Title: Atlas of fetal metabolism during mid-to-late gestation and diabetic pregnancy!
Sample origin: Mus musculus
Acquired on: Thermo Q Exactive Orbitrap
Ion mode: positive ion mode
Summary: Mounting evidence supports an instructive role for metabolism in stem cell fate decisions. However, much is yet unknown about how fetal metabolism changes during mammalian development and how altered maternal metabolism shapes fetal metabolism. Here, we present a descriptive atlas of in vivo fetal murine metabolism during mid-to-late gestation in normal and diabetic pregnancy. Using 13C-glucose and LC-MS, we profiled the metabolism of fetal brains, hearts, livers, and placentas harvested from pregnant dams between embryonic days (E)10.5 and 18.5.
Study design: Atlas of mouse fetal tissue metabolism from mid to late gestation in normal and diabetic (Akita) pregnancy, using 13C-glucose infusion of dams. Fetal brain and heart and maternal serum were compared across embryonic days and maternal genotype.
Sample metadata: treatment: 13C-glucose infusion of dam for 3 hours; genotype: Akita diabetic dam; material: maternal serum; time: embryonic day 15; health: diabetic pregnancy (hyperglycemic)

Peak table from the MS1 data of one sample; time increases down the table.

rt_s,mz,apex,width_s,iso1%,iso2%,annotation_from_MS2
222,166.0722,4.2e5,13,-,-,
225,114.0661,1.1e7,38,4,-,
228,132.0652,8.5e5,38,7,4,C5H10NO3+
228,192.0682,4.2e5,32,9,5,
235,158.1170,5.9e6,41,9,-,
235,141.0654,5.6e5,44,7,-,C6H9N2O2+
238,166.0856,3.1e7,28,10,-,C9H12NO2+
238,120.0806,3.5e6,31,9,-,C8H10N+
238,208.1172,6.5e5,38,26,15,
238,377.1723,3.9e5,28,18,5,
244,154.1068,8.6e5,25,5,-,
247,137.0804,2.6e6,28,5,1,
247,88.0759,1.9e6,9,7,-,
253,144.1014,9.3e6,15,8,-,
253,88.0759,3.1e6,19,4,-,
253,302.1233,3.8e5,22,14,-,
256,137.0453,2.6e6,22,6,-,
256,132.0609,4.3e5,12,-,-,
256,132.0859,4.2e5,12,-,-,
259,112.0505,1.1e6,31,6,4,
259,228.0969,1.0e6,34,10,-,
259,268.1392,9.7e5,35,11,-,
259,132.0843,4.8e5,13,-,-,
259,343.1881,3.8e5,41,14,-,
263,209.0912,1.1e6,32,11,-,Kynurenine; C10H12N2O3 [M+H]+
263,132.1176,4.3e5,19,-,-,
272,204.1222,2.9e7,38,10,2,C9H18NO4+
272,198.0866,6.3e5,35,10,-,
272,132.1420,5.3e5,32,7,-,
272,76.0761,4.4e5,22,-,-,
275,121.0717,1.1e7,38,12,1,
279,132.1015,4.2e7,50,0,-,
279,133.1048,3.2e6,47,3,-,
279,86.0967,1.5e6,47,5,-,
279,118.0515,6.7e5,16,-,-,
279,118.0710,6.5e5,13,7,5,
282,118.1198,7.4e5,16,6,-,
282,132.0847,5.1e5,28,8,-,
282,118.0986,3.9e5,16,6,21,
285,118.0811,5.6e5,13,3,-,
